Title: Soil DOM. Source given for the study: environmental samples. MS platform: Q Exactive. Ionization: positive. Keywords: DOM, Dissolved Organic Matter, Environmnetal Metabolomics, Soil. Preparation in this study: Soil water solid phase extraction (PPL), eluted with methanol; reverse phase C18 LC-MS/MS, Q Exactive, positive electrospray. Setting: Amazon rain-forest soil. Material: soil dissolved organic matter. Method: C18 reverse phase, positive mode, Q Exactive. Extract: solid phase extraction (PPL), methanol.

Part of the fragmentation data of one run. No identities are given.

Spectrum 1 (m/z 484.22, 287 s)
strong (>30%): 109.0639 123.0800 311.1219 315.1205 329.1349 345.1262 403.1287 403.1826 413.1599 431.1286 431.1774 449.1277 449.1803 467.1416

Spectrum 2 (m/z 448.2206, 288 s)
strong (>30%): 430.2111
medium (5-30%): 136.0751 412.2005 416.1549
weak (<5%): 114.0544 144.0802 158.0957 182.0954 276.1006 307.1433 402.2202

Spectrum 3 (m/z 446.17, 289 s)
strong (>30%): 414.1428
medium (5-30%): 325.1536 333.1585 428.1968
weak (<5%): 162.0542 182.0958 210.0904 285.0999 303.1107 307.1426 396.1331 400.2005 418.2122

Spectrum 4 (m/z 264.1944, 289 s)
strong (>30%): 91.0538 172.1324 264.1944
weak (<5%): 129.0903

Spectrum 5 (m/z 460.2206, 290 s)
strong (>30%): 108.0779 182.0956 428.1949 460.2219
medium (5-30%): 136.0725 138.0881 140.1036 144.0775 168.0984 291.1117 293.1269 299.1528 442.2146
weak (<5%): 400.2015

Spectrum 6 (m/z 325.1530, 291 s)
strong (>30%): 325.1530
medium (5-30%): 138.0908 144.0801 188.0697 307.1429 323.1373
weak (<5%): 160.1103 182.0821 223.1224 261.1021 263.1160 281.1627 298.1417 307.1070

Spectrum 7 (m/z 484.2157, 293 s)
strong (>30%): 135.0801 343.1153 357.1313 371.1511 375.1409 385.1646 403.1283 403.1742 421.1433 431.1277 431.1772 449.1295 449.1939 467.1438

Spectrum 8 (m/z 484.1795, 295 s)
strong (>30%): 109.0646 135.0795 175.0743 385.1661 389.1639 403.1308 403.1822 413.1584 431.1263 431.1733 449.1275 449.1917 467.1421 467.1951

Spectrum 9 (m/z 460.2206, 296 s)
strong (>30%): 108.0803 182.0956 428.1952 460.2219
medium (5-30%): 110.0960 136.0751 138.0907 140.1064 144.0801 168.1012 291.1115 293.1272 299.1529 442.2122

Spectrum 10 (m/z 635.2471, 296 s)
strong (>30%): 635.2470
medium (5-30%): 144.0800 478.1738 575.2260 617.2390
weak (<5%): 91.9113 202.0928 281.1279 295.1442 321.1223 450.1823 511.9556 589.2379 599.2243

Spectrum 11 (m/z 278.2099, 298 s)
strong (>30%): 91.0538 278.2099
medium (5-30%): 186.1480

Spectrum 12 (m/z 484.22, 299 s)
strong (>30%): 109.0645 135.0794 175.0746 345.1286 357.1324 385.1664 403.1299 403.1841 413.1566 431.1259 431.1735 449.1289 449.1930 467.1416

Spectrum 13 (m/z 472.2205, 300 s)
strong (>30%): 144.0802 454.2111 472.2239
medium (5-30%): 136.0750 171.0911 182.0956 383.1384 426.2173 436.2003 437.1901
weak (<5%): 180.0799 301.1684 419.1744 455.2025

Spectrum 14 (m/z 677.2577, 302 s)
strong (>30%): 520.1837 677.2576
medium (5-30%): 659.2437
weak (<5%): 93.0163 117.0473 124.1339 144.0794 154.0844 440.1273

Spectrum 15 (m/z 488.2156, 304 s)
strong (>30%): 470.2055
medium (5-30%): 124.0751 136.0750 144.0801 182.0955 184.1112 335.1736 488.2173
weak (<5%): 192.1009 194.0955 317.1631 333.1585 442.2116 452.1960

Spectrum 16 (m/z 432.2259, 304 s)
strong (>30%): 414.2159 432.2264
medium (5-30%): 396.2055
weak (<5%): 124.0751 126.0906 136.0751 144.0800 158.0957 182.0956 194.0954 277.1321 279.1475 319.1790 385.1899

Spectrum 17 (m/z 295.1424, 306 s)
strong (>30%): 277.1320 295.1424
medium (5-30%): 249.1372
weak (<5%): 207.0899 208.0985

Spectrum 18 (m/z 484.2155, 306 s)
strong (>30%): 163.0745 343.1534 357.1312 371.1500 375.1416 385.1649 403.1269 403.1808 413.1577 421.1395 431.1703 449.1272 449.1906 467.1403

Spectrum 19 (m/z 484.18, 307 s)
strong (>30%): 123.0800 125.0594 177.0900 329.1362 385.1654 389.1610 403.1270 403.1815 413.1525 421.1409 431.1717 449.1366 449.1898 467.1404

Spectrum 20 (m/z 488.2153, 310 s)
strong (>30%): 136.0751 470.2058 488.2167
medium (5-30%): 124.0752 144.0801 182.0955 194.0955 317.1632 319.1786 333.1585 335.1738 367.1637 424.2015 452.2006

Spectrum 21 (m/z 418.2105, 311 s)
strong (>30%): 400.2000 418.2104
medium (5-30%): 136.0750 315.1471
weak (<5%): 126.0906 144.0800 158.0957 180.0798 182.0955 194.0954 265.1320 317.1630 355.1791 382.1900

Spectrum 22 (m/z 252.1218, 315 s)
strong (>30%): 189.0900 217.0850 235.0954
medium (5-30%): 129.0692 131.0848 143.0849 145.1004 171.0796 191.1057 199.0742 252.1223
weak (<5%): 147.0796 161.0953 175.0745

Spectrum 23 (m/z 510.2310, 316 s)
strong (>30%): 135.0797 137.0590 175.0746 189.0906 295.1309 369.1281 415.1736 429.1498 429.2010 457.1907 464.1802 475.1439 475.2089 493.2046

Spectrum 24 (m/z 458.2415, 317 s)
strong (>30%): 440.2319 458.2457
medium (5-30%): 122.0959 124.0753 182.0956 305.1633 333.1630 377.1597 405.1492 423.1669
weak (<5%): 108.0804 113.0594 305.1285 363.1421

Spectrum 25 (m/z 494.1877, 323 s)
strong (>30%): 353.1475 476.1794
medium (5-30%): 144.0802 182.0956 210.0905 264.1007 293.1273 444.1527 459.1559
weak (<5%): 112.0386 144.0647 226.0851 236.1060 462.1637

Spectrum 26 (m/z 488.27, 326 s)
strong (>30%): 333.1580 367.1635
medium (5-30%): 117.0540 182.0956 349.1532 470.2060
weak (<5%): 138.0542 156.0648 210.0904 236.1058 248.1058 305.1629 315.1476 331.1425

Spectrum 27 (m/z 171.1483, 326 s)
strong (>30%): 89.0705 171.1483
medium (5-30%): 83.0852

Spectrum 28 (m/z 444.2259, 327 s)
strong (>30%): 319.1787 426.2155 444.2264
medium (5-30%): 136.0750 182.0956 194.0954 337.1894
weak (<5%): 108.0802 144.0800 158.0957 174.0904 176.1061 317.1638 408.2061

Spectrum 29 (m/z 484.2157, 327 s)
strong (>30%): 109.0645 135.0798 144.0803 151.0745 343.1530 371.1473 385.1664 389.1596 403.1767 421.1954 431.1701 449.1348 449.1851 467.1985

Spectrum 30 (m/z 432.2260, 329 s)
strong (>30%): 108.0803 382.1898 400.2003 432.2266
medium (5-30%): 136.0751 138.0907 140.1063 168.1011 180.0799 299.1526 414.2171
weak (<5%): 110.0960 137.0830 263.1164

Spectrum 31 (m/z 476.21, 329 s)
strong (>30%): 323.1376 444.1904
medium (5-30%): 182.0959 210.0906 277.1337 305.1271 333.1580 355.1638 458.2155
weak (<5%): 112.0392 144.0808 212.1068 441.1490 441.1964

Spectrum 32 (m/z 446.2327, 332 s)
strong (>30%): 320.1821 321.1853 428.2220 446.2335
medium (5-30%): 195.0994 319.1794
weak (<5%): 136.0750 137.0784 144.0801 182.0959 183.0995 194.0966 339.1971 426.2145

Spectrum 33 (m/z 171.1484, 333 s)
strong (>30%): 89.0705 171.1483
medium (5-30%): 83.0852

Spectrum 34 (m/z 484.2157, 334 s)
strong (>30%): 109.0643 123.0799 135.0801 161.0954 189.0903 191.1058 385.1642 403.1346 403.1774 413.1516 431.1667 449.1366 449.1872 467.2002

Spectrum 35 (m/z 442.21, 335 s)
strong (>30%): 410.1482 442.2151
medium (5-30%): 144.0800 172.0750 279.1113 303.1125 361.1644 389.1580 407.1712 424.2011
weak (<5%): 343.1524 379.1794 407.1292 425.1856

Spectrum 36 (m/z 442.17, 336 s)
strong (>30%): 410.1481
medium (5-30%): 144.0801 172.0748 279.1117 303.1123 343.1519 347.1479 361.1629 379.1769 389.1570 407.1288 407.1714 424.2014
weak (<5%): 389.2034

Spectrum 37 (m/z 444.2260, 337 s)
strong (>30%): 319.1790 426.2157 444.2272
medium (5-30%): 136.0753 144.0802 194.0954 337.1895 416.2314
weak (<5%): 108.0803 182.0957 391.1783 408.2063 409.1394 409.1945

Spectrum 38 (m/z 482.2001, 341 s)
strong (>30%): 123.0799 163.0744 341.1373 383.1866 401.1520 401.1956 411.1800 419.1674 429.1379 429.1981 447.1514 447.2022 465.1724 482.1964

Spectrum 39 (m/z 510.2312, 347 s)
strong (>30%): 107.0852 109.0644 123.0798 151.0748 161.0955 173.0952 175.0747 175.1108 177.0905 429.1938 457.1833 475.1525 475.2043 493.1634

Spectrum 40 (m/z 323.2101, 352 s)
strong (>30%): 254.1401 323.2101
medium (5-30%): 198.0777 199.0856 211.0987 222.0904 223.0981 253.1323
weak (<5%): 182.0589 183.0671 195.1028 255.1477

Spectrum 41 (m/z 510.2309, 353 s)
strong (>30%): 109.0644 147.0798 149.0953 161.0958 175.0745 177.0904 179.0696 203.1052 369.1680 429.1943 457.1838 475.1518 475.1989 493.2149

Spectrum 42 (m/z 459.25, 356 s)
strong (>30%): 319.1789 320.1823 441.2354 459.2476
medium (5-30%): 136.0751 182.0958 183.0994 195.0991 249.1089 277.1035 289.1034 305.1269 306.1303 427.1812

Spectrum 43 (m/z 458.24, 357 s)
strong (>30%): 319.1789 440.2313
medium (5-30%): 136.0730 182.0956 194.0955 305.1269 426.1726
weak (<5%): 144.0780 248.1061 276.0993 317.1638 335.1747 337.1892 422.2211

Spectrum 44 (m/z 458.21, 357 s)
strong (>30%): 319.1789 440.2313
medium (5-30%): 136.0751 182.0956 194.0955
weak (<5%): 144.0801 158.0958 176.1061 305.1274 317.1641 335.1748 337.1894 422.2206 426.1710

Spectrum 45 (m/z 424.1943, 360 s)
strong (>30%): 343.1496 361.1600 371.1436 371.1820 389.1539 407.1655
medium (5-30%): 297.1435 301.1387 303.1104 315.1543 325.1390 329.1337 347.1451 389.1942

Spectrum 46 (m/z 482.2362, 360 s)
strong (>30%): 109.0644 123.0798 355.1493 383.1401 387.1386 387.1863 401.1514 401.2014 419.1634 429.1363 429.1957 447.1505 447.2132 465.1623

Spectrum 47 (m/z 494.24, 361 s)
strong (>30%): 161.0956 175.0745 339.1570 395.1832 413.1476 413.2021 423.1792 431.1583 441.1927 448.1849 459.1452 459.2095 477.1636 477.2175

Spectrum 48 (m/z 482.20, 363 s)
strong (>30%): 123.0800 135.0799 151.0744 161.0952 177.0908 387.1367 401.1488 401.2007 419.1651 429.1467 429.1942 447.1493 447.2120 465.1628

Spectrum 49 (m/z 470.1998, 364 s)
strong (>30%): 109.0643 144.0804 172.0746 177.0903 329.1363 375.1390 389.1548 407.1649 417.1406 417.1961 435.1512 435.2130 452.2026 453.1672

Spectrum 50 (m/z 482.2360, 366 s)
strong (>30%): 107.0850 109.0644 135.0798 151.0748 163.0750 383.1862 401.1503 401.2034 411.1805 419.1637 429.1919 447.1467 447.2102 465.1646

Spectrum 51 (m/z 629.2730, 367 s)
strong (>30%): 629.2740
medium (5-30%): 490.2108 543.2361
weak (<5%): 144.0802 172.0754 222.0901 246.1267 274.1216 281.1270 295.1435 452.2328 472.2029 508.2180 611.2577

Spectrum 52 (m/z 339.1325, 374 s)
strong (>30%): 279.1113
medium (5-30%): 251.1167 307.1059 339.1331
weak (<5%): 237.1013 262.1086 297.1214

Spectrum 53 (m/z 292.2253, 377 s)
strong (>30%): 91.0538 200.1635 292.2254

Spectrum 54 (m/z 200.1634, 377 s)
strong (>30%): 81.0696 85.0645 95.0851 147.1161 165.1267
medium (5-30%): 91.0538 97.0643 105.0694 119.0849 121.1006 123.1162 137.1318 183.1370 200.1634

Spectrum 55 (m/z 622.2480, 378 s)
strong (>30%): 587.2098
medium (5-30%): 144.0801 355.1432 383.1377 397.1524 442.1767 555.1840
weak (<5%): 109.0644 133.1006 161.0951 177.0535 272.1058 569.2341 605.2175

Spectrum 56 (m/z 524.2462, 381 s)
strong (>30%): 107.0852 119.0851 135.0796 149.0956 163.0748 173.0954 175.0744 177.0900 187.1109 443.2108 471.2016 478.1945 489.2133 507.1828

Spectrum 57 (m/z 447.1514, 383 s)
strong (>30%): 326.1006 375.1685 447.1518
medium (5-30%): 182.0956 210.0900 236.1058 238.1214 254.1162 264.1005 282.1109
weak (<5%): 181.0874 194.0952 239.0905 419.1593

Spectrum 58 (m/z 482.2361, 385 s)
strong (>30%): 119.0850 123.0797 135.0799 151.0744 173.0953 189.0905 387.1387 401.1490 401.2006 419.1591 429.1896 447.1579 447.2109 465.1643

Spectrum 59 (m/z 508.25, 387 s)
strong (>30%): 135.0795 151.0749 175.0746 177.0903 187.1116 189.0903 427.1664 445.1753 455.1619 455.2121 473.1628 473.2295 491.1802 491.2243

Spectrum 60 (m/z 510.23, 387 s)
strong (>30%): 107.0849 109.0640 123.0803 135.0798 149.0952 161.0953 177.0908 187.1110 189.0901 411.1747 429.1886 457.1760 475.1940 493.2078
